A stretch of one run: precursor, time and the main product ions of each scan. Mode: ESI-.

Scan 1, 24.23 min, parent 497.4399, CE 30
peaks <- data.frame(MZ = c(50.901, 59.013, 74.990, 91.021, 93.000, 108.872, 122.852, 141.940, 193.167, 210.229, 210.240, 337.312, 481.408),
  y = c(6, 10, 9, 39, 8, 6, 6, 7, 6, 16, 100, 6, 61))

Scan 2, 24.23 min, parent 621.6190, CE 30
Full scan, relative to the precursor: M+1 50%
peaks <- data.frame(MZ = c(59.013, 91.021, 289.023, 311.688, 402.845, 537.474, 553.522, 591.610, 621.620),
  y = c(100, 47, 17, 17, 19, 22, 18, 19, 77))

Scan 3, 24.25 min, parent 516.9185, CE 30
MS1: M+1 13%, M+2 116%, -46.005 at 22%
peaks <- data.frame(MZ = c(141.889, 166.940, 205.113, 212.131, 212.142, 369.798, 472.533, 496.289),
  y = c(12, 13, 12, 32, 100, 13, 14, 12))

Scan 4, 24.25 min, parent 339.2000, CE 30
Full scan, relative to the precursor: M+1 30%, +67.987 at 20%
peaks <- data.frame(MZ = c(56.033, 67.091, 128.009, 162.201, 246.826, 276.788, 339.200),
  y = c(2, 2, 3, 2, 2, 2, 100))

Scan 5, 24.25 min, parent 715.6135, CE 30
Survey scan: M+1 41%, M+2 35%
peaks <- data.frame(MZ = c(89.085, 90.068, 112.984, 176.887, 210.801, 210.813, 210.821, 286.139, 307.695, 408.073),
  y = c(9, 9, 9, 11, 100, 13, 10, 9, 10, 9))

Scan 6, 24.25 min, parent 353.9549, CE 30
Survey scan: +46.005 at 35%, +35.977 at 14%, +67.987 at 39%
peaks <- data.frame(MZ = c(52.050, 106.985, 114.015, 168.989, 217.979, 248.990, 285.967),
  y = c(3, 16, 3, 3, 100, 3, 6))

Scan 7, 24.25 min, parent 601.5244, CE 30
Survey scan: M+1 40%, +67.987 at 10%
peaks <- data.frame(MZ = c(55.076, 117.107, 126.011, 344.763, 346.074, 348.968, 543.952),
  y = c(72, 86, 77, 100, 97, 87, 82))

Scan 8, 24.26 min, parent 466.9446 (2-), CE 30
peaks <- data.frame(MZ = c(84.522, 86.315, 87.044, 110.649, 112.985, 113.073, 134.288, 153.393, 175.464, 210.778, 210.791, 302.600, 344.726, 395.391, 423.421, 430.529, 437.436, 571.460),
  y = c(8, 8, 22, 8, 9, 8, 9, 8, 9, 77, 30, 29, 8, 13, 100, 11, 77, 9))

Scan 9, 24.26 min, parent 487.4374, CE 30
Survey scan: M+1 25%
peaks <- data.frame(MZ = c(78.890, 210.760, 210.781, 263.911),
  y = c(21, 84, 100, 25))

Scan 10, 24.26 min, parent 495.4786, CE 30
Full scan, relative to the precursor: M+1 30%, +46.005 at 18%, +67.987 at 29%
peaks <- data.frame(MZ = c(58.925, 59.013, 72.065, 91.021, 120.137, 121.843, 153.094, 186.211, 245.064, 270.764, 307.980, 378.758, 449.473, 451.454, 464.358, 465.468, 495.478),
  y = c(4, 82, 4, 4, 4, 4, 4, 4, 4, 4, 5, 4, 14, 20, 4, 29, 100))

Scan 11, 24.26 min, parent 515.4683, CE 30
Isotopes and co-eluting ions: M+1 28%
peaks <- data.frame(MZ = c(57.973, 112.984, 146.148, 183.063, 212.975, 221.221, 234.837, 311.169, 386.166, 420.380, 489.785, 509.558),
  y = c(35, 32, 39, 33, 33, 39, 35, 100, 38, 39, 40, 34))

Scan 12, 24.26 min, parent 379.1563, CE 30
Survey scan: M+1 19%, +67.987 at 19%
peaks <- data.frame(MZ = c(63.995, 141.920, 174.956, 220.205, 228.235, 253.235, 308.719, 311.169, 375.957),
  y = c(3, 4, 22, 3, 3, 3, 4, 100, 4))

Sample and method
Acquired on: Thermo Q Exactive HF-X Orbitrap
Study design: Lipidomics of plasma lipoprotein fractions separated by size exclusion chromatography from transgenic mice carrying human PNPLA3 I148M or wild-type PNPLA3. The aim is to compare triglyceride abundance across VLDL fractions to assess VLDL secretion differences.
Run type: pooled QC
Method: reversed phase C30, polarity switching
Sample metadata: sec fraction: QC Pool; material: Blood (plasma); sample source: Plasma VLDL Fraction
Study: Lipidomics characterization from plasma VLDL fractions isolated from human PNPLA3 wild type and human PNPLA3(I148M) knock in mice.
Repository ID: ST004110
